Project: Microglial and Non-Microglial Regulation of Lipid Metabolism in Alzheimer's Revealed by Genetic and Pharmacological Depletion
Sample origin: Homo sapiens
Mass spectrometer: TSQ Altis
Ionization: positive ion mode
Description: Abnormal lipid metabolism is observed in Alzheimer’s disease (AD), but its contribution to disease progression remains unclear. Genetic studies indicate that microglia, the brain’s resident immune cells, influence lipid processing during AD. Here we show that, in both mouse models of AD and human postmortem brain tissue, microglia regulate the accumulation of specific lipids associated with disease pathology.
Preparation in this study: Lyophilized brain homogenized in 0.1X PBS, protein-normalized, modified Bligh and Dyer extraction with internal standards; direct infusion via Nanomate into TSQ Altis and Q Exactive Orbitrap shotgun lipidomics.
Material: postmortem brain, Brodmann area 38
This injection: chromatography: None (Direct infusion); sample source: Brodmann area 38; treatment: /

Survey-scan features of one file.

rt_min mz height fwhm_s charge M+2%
0.06 777.1 2.2e5 6 - -
0.09 780.9 3.2e5 4 - -
0.09 668.6 3.1e5 7 - -
0.11 583.2 1.1e6 4 - -
0.11 606.7 2.3e5 3 - -
0.11 711.0 1.7e5 7 - -
0.15 728.8 2.3e5 7 - -
0.15 731.9 2.2e5 2 - -
